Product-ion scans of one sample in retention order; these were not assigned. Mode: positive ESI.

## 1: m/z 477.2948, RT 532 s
1. 98.9840   100
2. 116.9963   12
3. 253.0430   4
4. 267.1700   14
5. 365.1730   9
6. 435.3564   17
7. 436.3626   5

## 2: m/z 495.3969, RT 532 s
1. 87.0465   5
2. 98.9568   5
3. 98.9829   100
4. 115.0678   6
5. 116.9947   9
6. 133.0885   5
7. 267.1708   32
8. 333.1223   5
9. 414.8308   7
10. 435.3566   24

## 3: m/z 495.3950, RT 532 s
1. 98.9842   100
2. 116.9974   10
3. 121.0989   7
4. 131.0692   6
5. 167.0918   6
6. 247.0462   8
7. 267.1699   15
8. 435.3588   21
9. 458.3522   6
10. 492.5476   9

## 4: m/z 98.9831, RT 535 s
1. 96.0101   10
2. 98.9840   100

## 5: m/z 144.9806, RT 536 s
1. 86.0326   4
2. 102.0664   5
3. 104.0437   9
4. 121.9659   100
5. 123.9702   8
6. 131.9595   27
7. 144.9802   28

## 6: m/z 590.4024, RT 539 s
1. 124.0046   11
2. 227.2032   42
3. 255.2298   30
4. 310.3124   53
5. 398.3379   12
6. 487.3435   11
7. 587.4153   66
8. 587.5488   100
9. 588.5540   99
10. 590.3984   98

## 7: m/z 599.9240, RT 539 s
1. 87.0438   35
2. 109.0991   20
3. 203.0851   19
4. 203.1663   18
5. 227.2023   100
6. 228.2021   26
7. 255.2315   96
8. 294.6992   18
9. 597.3216   23
10. 599.9267   85

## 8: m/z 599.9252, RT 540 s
1. 87.0425   28
2. 121.0115   20
3. 227.2010   100
4. 255.2286   27
5. 256.2318   34
6. 283.2705   26
7. 372.2944   23
8. 391.7711   18
9. 597.4476   40
10. 599.9275   72

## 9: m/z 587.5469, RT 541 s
1. 81.0315   5
2. 115.0753   5
3. 227.2009   8
4. 233.1651   7
5. 255.2331   5
6. 291.2177   5
7. 558.0184   21
8. 585.4686   5
9. 586.0435   13
10. 587.5529   100

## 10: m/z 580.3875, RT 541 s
1. 117.0905   10
2. 227.2009   11
3. 255.2290   16
4. 273.1956   6
5. 282.2831   11
6. 299.3037   6
7. 310.3211   5
8. 324.2888   6
9. 577.9061   10
10. 580.3876   100

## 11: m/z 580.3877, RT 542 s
1. 98.9838   3
2. 117.0921   5
3. 215.1433   3
4. 227.2006   11
5. 255.2338   5
6. 282.2780   5
7. 283.2678   3
8. 324.2922   4
9. 578.4102   4
10. 580.3871   100

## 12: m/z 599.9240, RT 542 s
1. 143.0841   46
2. 143.1099   26
3. 199.1718   57
4. 227.1954   62
5. 255.2331   100
6. 283.2600   47
7. 331.2247   31
8. 558.0167   47
9. 597.4443   69
10. 599.9242   49

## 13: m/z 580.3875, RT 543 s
1. 97.1012   3
2. 98.9813   2
3. 117.0881   2
4. 227.2045   4
5. 244.1665   2
6. 255.2299   5
7. 282.2771   2
8. 577.9047   4
9. 578.4187   3
10. 580.3870   100

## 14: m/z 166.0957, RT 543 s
1. 82.0365   3
2. 84.0470   5
3. 84.0626   3
4. 110.0702   3
5. 124.0874   64
6. 125.0617   4
7. 125.0883   7
8. 148.0851   9
9. 166.0983   100

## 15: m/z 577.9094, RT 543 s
1. 81.0310   24
2. 98.9840   24
3. 117.0895   72
4. 175.1337   29
5. 227.1979   28
6. 255.2333   100
7. 256.2307   27
8. 324.2880   45
9. 575.3748   58
10. 577.9078   64

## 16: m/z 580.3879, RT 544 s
1. 98.9867   3
2. 135.1159   3
3. 175.1318   4
4. 215.1439   3
5. 227.2008   8
6. 233.1817   3
7. 255.2338   6
8. 577.9113   3
9. 578.4166   5
10. 580.3889   100

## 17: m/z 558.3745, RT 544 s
1. 124.0861   23
2. 153.1283   4
3. 165.0893   5
4. 183.1714   4
5. 227.2028   7
6. 255.2337   9
7. 503.3277   6
8. 543.8451   4
9. 556.3932   6
10. 558.3776   100

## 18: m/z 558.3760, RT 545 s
1. 124.0873   22
2. 125.0830   4
3. 126.0645   5
4. 133.0858   3
5. 227.2048   6
6. 436.3584   3
7. 476.4870   3
8. 504.3383   3
9. 556.3871   4
10. 558.3741   100

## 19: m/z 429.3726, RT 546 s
1. 135.0818   11
2. 139.0715   11
3. 165.0921   55
4. 167.0741   13
5. 205.1348   11
6. 394.1373   11
7. 409.3577   10
8. 427.2678   14
9. 427.3076   54
10. 429.3763   100

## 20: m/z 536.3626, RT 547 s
1. 98.9857   8
2. 101.0692   10
3. 198.9087   11
4. 227.2011   15
5. 255.2306   8
6. 281.2929   11
7. 282.2812   60
8. 283.2837   14
9. 299.3033   6
10. 536.3613   100

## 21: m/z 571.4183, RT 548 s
1. 99.0818   13
2. 115.0759   12
3. 253.8304   10
4. 284.2837   15
5. 311.3067   13
6. 344.7736   12
7. 568.5700   24
8. 569.3967   22
9. 569.4446   10
10. 571.4142   100

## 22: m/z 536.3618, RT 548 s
1. 87.0450   16
2. 198.9115   18
3. 200.9063   11
4. 227.2087   13
5. 282.2794   66
6. 283.2773   15
7. 299.3096   12
8. 533.3641   13
9. 533.3890   14
10. 536.3644   100

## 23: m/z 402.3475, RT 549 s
1. 83.0844   10
2. 121.0636   11
3. 137.0585   34
4. 138.0675   8
5. 177.0955   28
6. 190.0294   9
7. 192.1063   9
8. 216.1049   8
9. 400.2738   17
10. 402.3497   100

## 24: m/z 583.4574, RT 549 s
1. 98.9835   14
2. 99.0766   7
3. 117.0878   18
4. 133.0857   11
5. 215.1570   6
6. 233.1794   9
7. 243.1207   7
8. 277.2654   7
9. 581.4362   65
10. 583.4559   100

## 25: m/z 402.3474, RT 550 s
1. 87.0443   8
2. 111.1244   9
3. 137.0643   7
4. 138.0665   8
5. 150.0684   15
6. 177.0893   23
7. 264.1421   6
8. 361.3028   6
9. 400.3096   14
10. 402.3525   100

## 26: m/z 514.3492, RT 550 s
1. 84.8952   17
2. 98.9866   23
3. 208.9138   15
4. 211.2036   18
5. 256.2901   16
6. 469.3455   17
7. 511.3884   15
8. 511.9734   22
9. 512.4915   39
10. 514.3538   100

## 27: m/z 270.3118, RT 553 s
1. 83.0881   36
2. 85.0910   43
3. 149.1050   41
4. 243.1138   100
5. 251.1779   38

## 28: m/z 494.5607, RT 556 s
1. 98.9846   28
2. 116.9954   4
3. 267.1735   6
4. 435.3554   5
5. 436.3653   3
6. 454.3380   3
7. 457.3358   3
8. 480.5121   3
9. 492.5540   3
10. 494.5653   100

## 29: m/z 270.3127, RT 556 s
1. 85.1027   3
2. 101.0687   2
3. 123.9975   2
4. 125.0947   2
5. 133.0861   2
6. 179.1811   2
7. 205.1195   2
8. 211.0530   2
9. 213.1091   2
10. 270.3147   100

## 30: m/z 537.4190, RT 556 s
1. 101.0714   32
2. 107.8503   10
3. 197.0974   9
4. 281.2981   18
5. 282.2404   13
6. 282.2815   70
7. 283.2841   11
8. 284.2982   11
9. 311.2903   10
10. 537.4171   100

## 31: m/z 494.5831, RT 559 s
1. 81.0685   19
2. 89.0598   16
3. 98.9845   100
4. 187.0378   16
5. 267.1689   23
6. 310.3139   12
7. 310.9798   12
8. 375.2644   12
9. 435.3684   29
10. 453.3235   19

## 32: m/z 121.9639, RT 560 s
1. 119.9811   2
2. 120.0136   3
3. 121.9656   100

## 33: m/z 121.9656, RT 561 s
1. 83.0590   6
2. 121.9658   100

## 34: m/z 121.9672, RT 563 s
1. 82.0647   5
2. 94.0630   3
3. 106.0649   4
4. 121.9652   100

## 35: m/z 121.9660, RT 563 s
1. 96.0409   4
2. 121.9664   100

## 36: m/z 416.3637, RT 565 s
1. 80.9477   5
2. 119.0880   4
3. 143.0529   4
4. 150.0645   6
5. 151.0764   43
6. 152.0821   6
7. 191.1069   20
8. 399.2253   4
9. 414.3323   4
10. 416.3629   100

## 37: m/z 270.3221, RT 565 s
1. 85.1010   100
2. 104.9962   23
3. 148.0853   37
4. 152.0037   15
5. 158.0860   20
6. 159.0784   16
7. 203.1085   18
8. 214.1263   26
9. 227.1114   29
10. 230.1034   18

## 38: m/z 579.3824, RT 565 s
1. 171.0839   11
2. 275.2734   12
3. 291.2184   11
4. 311.3080   13
5. 324.2870   11
6. 371.2407   12
7. 576.4187   31
8. 576.4739   11
9. 577.4455   20
10. 579.3884   100

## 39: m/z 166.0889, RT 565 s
1. 124.0858   100
2. 125.0743   10
3. 148.0886   10

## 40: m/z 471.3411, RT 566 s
1. 104.9932   11
2. 153.0005   6
3. 226.2719   7
4. 302.2013   5
5. 416.2022   5
6. 428.9757   5
7. 468.4082   5
8. 468.5533   15
9. 469.3220   14
10. 471.3350   100

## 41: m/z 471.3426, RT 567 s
1. 133.0877   4
2. 149.1336   3
3. 162.9068   4
4. 271.1194   5
5. 302.9806   4
6. 353.1442   3
7. 409.2510   3
8. 456.3437   4
9. 468.5414   15
10. 471.3358   100

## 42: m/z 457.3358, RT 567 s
1. 135.0832   8
2. 157.1207   8
3. 159.1250   10
4. 193.0829   9
5. 288.9826   9
6. 369.0587   11
7. 417.1982   8
8. 455.3408   28
9. 455.3882   8
10. 457.3403   100

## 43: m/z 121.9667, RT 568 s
1. 96.0804   3
2. 98.9360   4
3. 103.9547   4
4. 121.9650   100

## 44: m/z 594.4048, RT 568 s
1. 87.0478   2
2. 95.0830   2
3. 227.2038   6
4. 255.2336   4
5. 283.2632   4
6. 310.3179   5
7. 377.2121   2
8. 479.3249   2
9. 592.4081   5
10. 594.4053   100

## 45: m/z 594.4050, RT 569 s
1. 227.2000   7
2. 228.2029   2
3. 283.2625   4
4. 310.3107   3
5. 311.3198   2
6. 577.1677   1
7. 591.4006   1
8. 591.9290   6
9. 592.4225   4
10. 594.4036   100

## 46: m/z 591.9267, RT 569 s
1. 227.2036   49
2. 283.2673   100
3. 310.3083   27
4. 588.4426   35
5. 588.5483   34
6. 588.8931   31
7. 589.3544   20
8. 589.4335   45
9. 590.3543   28
10. 591.9328   29

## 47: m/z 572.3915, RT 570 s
1. 89.0575   7
2. 147.0061   7
3. 193.1241   8
4. 255.2292   7
5. 345.9801   7
6. 386.1333   8
7. 539.3993   6
8. 569.3021   10
9. 570.4080   12
10. 572.3873   100

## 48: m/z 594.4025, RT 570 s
1. 95.0843   2
2. 227.2043   4
3. 283.2610   7
4. 310.3071   2
5. 329.7199   2
6. 567.9734   2
7. 591.3864   2
8. 591.9247   4
9. 592.4324   3
10. 594.4064   100

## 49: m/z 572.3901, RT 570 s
1. 167.0512   5
2. 189.0103   5
3. 227.2014   12
4. 283.2757   5
5. 334.2381   5
6. 435.3756   4
7. 492.5883   7
8. 527.3666   5
9. 570.4191   10
10. 572.3912   100

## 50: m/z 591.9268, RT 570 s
1. 98.9821   34
2. 227.2009   77
3. 283.1949   35
4. 310.3075   100
5. 552.9921   36
6. 588.4203   73
7. 588.5516   85
8. 588.9019   35
9. 589.3832   58
10. 590.3918   43

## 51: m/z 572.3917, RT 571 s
1. 205.1380   3
2. 229.1640   4
3. 273.2412   3
4. 345.9653   3
5. 512.7161   3
6. 570.3010   3
7. 570.4037   7
8. 570.4401   5
9. 570.5482   3
10. 572.3940   100

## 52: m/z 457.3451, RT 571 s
1. 80.9514   90
2. 120.9670   41
3. 156.0213   68
4. 289.1542   100
5. 352.2698   71
6. 390.9024   71
7. 399.1372   85
8. 436.4164   71
9. 455.3356   85
10. 455.3638   71

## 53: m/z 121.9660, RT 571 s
1. 121.9227   7
2. 121.9651   100
3. 122.0709   10
4. 122.0932   5

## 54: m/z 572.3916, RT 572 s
1. 90.9763   2
2. 227.2049   5
3. 283.2672   2
4. 284.2733   4
5. 565.0477   2
6. 569.5740   3
7. 569.9149   2
8. 570.4139   8
9. 570.5424   2
10. 572.3916   100

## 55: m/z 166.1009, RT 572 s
1. 83.0611   4
2. 85.0321   4
3. 124.0864   100
4. 125.0707   10
5. 125.0906   9
6. 148.0887   6
7. 149.0705   4

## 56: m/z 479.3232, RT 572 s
1. 90.9771   6
2. 98.9841   48
3. 192.1367   5
4. 227.1931   5
5. 267.1701   4
6. 311.1336   15
7. 359.2242   5
8. 435.3521   8
9. 436.3817   6
10. 479.3276   100

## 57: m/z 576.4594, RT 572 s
1. 136.1183   10
2. 163.0711   10
3. 183.1773   11
4. 228.8994   9
5. 310.3176   12
6. 573.3947   76
7. 573.8961   21
8. 574.3614   20
9. 574.3906   19
10. 576.4655   100

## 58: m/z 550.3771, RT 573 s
1. 137.1019   12
2. 283.2552   13
3. 296.3220   13
4. 312.2478   10
5. 479.3252   27
6. 480.3275   14
7. 494.0965   12
8. 547.4216   13
9. 548.3869   16
10. 550.3732   100

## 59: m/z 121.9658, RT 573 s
1. 80.9391   6
2. 121.9648   100

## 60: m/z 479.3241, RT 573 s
1. 84.9616   10
2. 98.9853   43
3. 116.9911   10
4. 124.9364   8
5. 268.1854   7
6. 311.1550   7
7. 327.1299   7
8. 435.3606   13
9. 476.2921   9
10. 479.3237   100

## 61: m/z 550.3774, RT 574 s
1. 93.0687   5
2. 95.0882   5
3. 124.9334   5
4. 283.2624   7
5. 321.1531   5
6. 479.3233   11
7. 480.3132   6
8. 503.3102   6
9. 548.3701   7
10. 550.3754   100

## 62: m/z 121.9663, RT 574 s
1. 121.9659   100
2. 122.0724   12
3. 122.3066   2

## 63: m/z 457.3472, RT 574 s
1. 98.9819   35
2. 117.0739   68
3. 138.1238   32
4. 214.0937   57
5. 215.1758   41
6. 356.3181   54
7. 415.2961   38
8. 440.3273   32
9. 449.3621   38
10. 455.3378   100

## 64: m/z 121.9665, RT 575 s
1. 103.9559   4
2. 121.9672   100

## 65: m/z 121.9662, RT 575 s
1. 98.9514   2
2. 121.9658   100

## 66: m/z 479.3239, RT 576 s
1. 86.0325   8
2. 98.9851   21
3. 221.0048   7
4. 267.1769   9
5. 311.1302   9
6. 362.9594   12
7. 434.4102   6
8. 435.3538   15
9. 476.4156   7
10. 479.3218   100

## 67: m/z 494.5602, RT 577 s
1. 96.9029   4
2. 98.9845   18
3. 187.0350   3
4. 195.1674   3
5. 249.0333   3
6. 270.3121   3
7. 284.8161   3
8. 457.3534   3
9. 492.5530   4
10. 494.5645   100

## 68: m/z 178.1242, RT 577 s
1. 91.0572   11
2. 121.0658   7
3. 136.0780   6
4. 151.0972   7
5. 162.0460   5
6. 178.1210   100

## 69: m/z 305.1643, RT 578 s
1. 113.0580   90
2. 163.1122   83
3. 169.0357   97
4. 212.2362   90
5. 221.0103   100
6. 228.0337   60
7. 264.0272   67

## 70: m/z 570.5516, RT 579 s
1. 266.2827   15
2. 284.2931   31
3. 285.2998   15
4. 310.2428   10
5. 534.5338   11
6. 552.5350   40
7. 567.4628   11
8. 568.5413   13
9. 568.8723   10
10. 570.5434   100

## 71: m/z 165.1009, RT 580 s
1. 83.0619   23
2. 84.0392   15
3. 122.0839   8
4. 123.0762   7
5. 124.0871   100
6. 125.0760   15
7. 126.0737   10
8. 148.0926   9
9. 150.0694   8

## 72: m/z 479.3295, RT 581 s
1. 98.9846   30
2. 142.9467   3
3. 241.1227   3
4. 267.1698   3
5. 270.3116   3
6. 311.1313   6
7. 344.1674   3
8. 412.2391   3
9. 435.3653   6
10. 479.3247   100

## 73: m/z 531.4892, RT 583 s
1. 101.0696   14
2. 151.1449   6
3. 165.0853   9
4. 400.2622   6
5. 501.3803   7
6. 511.4194   6
7. 528.4036   7
8. 529.2214   9
9. 529.3859   13
10. 531.4927   100

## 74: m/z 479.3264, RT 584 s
1. 98.9847   18
2. 124.9369   4
3. 211.0386   3
4. 227.1932   3
5. 256.2938   3
6. 267.1742   4
7. 309.2070   2
8. 311.1330   9
9. 333.1653   3
10. 479.3251   100

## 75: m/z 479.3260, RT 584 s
1. 98.9839   24
2. 116.9935   4
3. 267.1601   3
4. 311.1320   10
5. 311.2858   3
6. 334.9157   4
7. 360.2364   3
8. 435.3723   4
9. 477.1642   3
10. 479.3223   100

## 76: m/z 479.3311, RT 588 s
1. 97.0986   4
2. 98.9848   17
3. 105.0711   3
4. 133.0879   4
5. 161.1333   3
6. 268.1741   3
7. 311.1398   10
8. 435.3590   5
9. 476.2976   9
10. 479.3250   100

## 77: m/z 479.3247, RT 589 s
1. 98.9842   20
2. 227.1592   2
3. 256.2924   2
4. 311.1311   5
5. 415.2575   2
6. 435.3589   3
7. 448.3616   2
8. 476.9811   2
9. 477.2400   2
10. 479.3238   100

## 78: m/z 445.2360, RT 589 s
1. 132.9922   12
2. 183.0607   9
3. 286.8329   9
4. 311.0078   7
5. 329.2353   9
6. 341.1930   8
7. 342.1921   8
8. 443.2960   42
9. 443.3271   57
10. 445.2426   100

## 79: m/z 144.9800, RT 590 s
1. 121.9657   100
2. 131.9611   13
3. 144.9817   39

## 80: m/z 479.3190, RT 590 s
1. 98.9843   15
2. 99.1196   3
3. 124.9408   3
4. 175.1237   2
5. 203.1089   3
6. 250.9322   3
7. 403.3601   3
8. 436.9862   3
9. 447.2709   3
10. 479.3236   100

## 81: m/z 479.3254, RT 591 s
1. 98.9845   10
2. 124.9361   9
3. 145.1041   3
4. 267.1734   4
5. 311.1441   6
6. 323.1423   3
7. 329.1438   5
8. 343.2188   3
9. 418.7121   4
10. 479.3216   100

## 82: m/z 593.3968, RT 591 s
1. 95.0801   13
2. 213.0175   8
3. 227.1855   9
4. 229.1440   9
5. 258.8644   8
6. 283.2700   9
7. 525.2849   10
8. 590.3764   8
9. 591.3696   25
10. 593.3925   100

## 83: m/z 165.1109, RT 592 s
1. 83.0607   4
2. 84.0444   5
3. 123.0776   4
4. 124.0868   100
5. 125.0745   4
6. 149.0904   8
7. 165.1129   66

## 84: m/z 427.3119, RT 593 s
1. 90.9754   19
2. 191.1040   7
3. 216.0984   7
4. 239.1546   9
5. 247.9176   8
6. 259.0734   7
7. 288.9985   9
8. 311.2951   7
9. 351.1146   7
10. 427.3076   100

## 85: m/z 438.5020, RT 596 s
1. 87.0418   2
2. 98.9834   43
3. 116.9926   5
4. 267.1725   2
5. 321.3256   3
6. 383.8342   2
7. 398.9818   2
8. 423.7684   3
9. 435.4537   3
10. 438.4999   100

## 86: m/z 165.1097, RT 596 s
1. 83.0588   4
2. 84.0455   21
3. 109.0795   6
4. 124.0851   100
5. 124.1167   5
6. 125.0782   24
7. 138.0884   6
8. 148.0879   6
9. 165.1127   92

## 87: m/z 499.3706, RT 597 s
1. 135.0967   7
2. 168.0363   8
3. 409.9062   6
4. 415.2379   5
5. 439.3461   6
6. 457.2702   11
7. 457.3413   16
8. 496.5629   18
9. 497.2573   16
10. 499.3676   100

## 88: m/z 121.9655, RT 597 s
1. 79.9545   1
2. 103.9543   2
3. 121.9655   100

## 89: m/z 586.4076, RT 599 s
1. 186.1245   14
2. 206.1383   12
3. 309.3089   11
4. 530.3130   12
5. 558.0122   15
6. 583.5367   17
7. 583.9283   24
8. 584.0587   11
9. 584.3972   14
10. 586.4050   100

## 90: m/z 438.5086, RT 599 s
1. 98.9847   17
2. 116.9939   11
3. 177.1146   3
4. 258.0184   3
5. 259.0006   3
6. 378.9872   2
7. 421.3669   2
8. 436.4763   2
9. 436.5171   2
10. 438.5045   100

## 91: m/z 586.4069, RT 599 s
1. 137.1080   10
2. 226.9480   14
3. 255.2302   10
4. 372.2334   11
5. 441.9400   11
6. 558.0381   14
7. 582.8850   19
8. 583.3925   16
9. 583.8961   13
10. 586.4052   100

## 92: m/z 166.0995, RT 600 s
1. 85.0410   4
2. 109.0357   5
3. 122.0672   5
4. 123.0777   5
5. 124.0572   4
6. 124.0865   78
7. 125.0804   5
8. 148.0877   7
9. 149.0680   4
10. 166.0970   100

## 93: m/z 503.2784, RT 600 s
1. 121.0979   10
2. 158.9626   17
3. 237.9896   10
4. 457.2736   12
5. 463.6839   9
6. 489.2336   11
7. 496.8177   9
8. 501.3410   13
9. 501.3813   17
10. 503.2832   100

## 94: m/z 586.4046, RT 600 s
1. 100.9595   6
2. 215.1798   5
3. 231.0720   6
4. 283.2624   6
5. 457.3247   5
6. 515.3541   5
7. 531.2691   6
8. 582.8538   8
9. 583.3982   9
10. 586.4081   100

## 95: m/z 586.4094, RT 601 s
1. 80.9495   8
2. 90.9764   8
3. 133.0969   7
4. 171.1184   6
5. 171.1410   7
6. 190.1107   6
7. 583.3402   7
8. 583.3999   8
9. 584.4441   11
10. 586.4082   100

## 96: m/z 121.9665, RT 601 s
1. 80.9385   3
2. 93.0317   2
3. 108.9304   2
4. 121.9656   100

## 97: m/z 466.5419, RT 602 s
1. 90.9801   2
2. 107.0915   2
3. 133.0821   2
4. 228.9594   2
5. 233.0239   3
6. 298.0177   2
7. 301.3768   2
8. 409.3989   2
9. 464.1879   2
10. 466.5351   100

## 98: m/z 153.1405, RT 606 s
1. 109.0759   5
2. 110.0654   7
3. 112.0905   5
4. 125.0580   4
5. 153.1377   100

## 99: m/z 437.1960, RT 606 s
1. 98.9836   100
2. 116.9927   7
3. 437.1957   11

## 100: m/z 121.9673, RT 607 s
1. 80.9403   2
2. 103.9542   3
3. 121.9655   100

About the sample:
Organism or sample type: Homo sapiens
Mass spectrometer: maXis impact HD
Study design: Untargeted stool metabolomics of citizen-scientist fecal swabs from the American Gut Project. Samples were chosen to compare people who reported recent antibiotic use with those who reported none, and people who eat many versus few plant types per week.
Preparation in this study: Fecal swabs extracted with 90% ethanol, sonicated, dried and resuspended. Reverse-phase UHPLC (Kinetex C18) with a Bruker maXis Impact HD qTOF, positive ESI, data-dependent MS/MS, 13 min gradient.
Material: stool (fecal swab)
Extract: 90% ethanol-water
Method: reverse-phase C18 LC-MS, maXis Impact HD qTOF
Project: American Gut Phase 1 - Metabolomics
MassIVE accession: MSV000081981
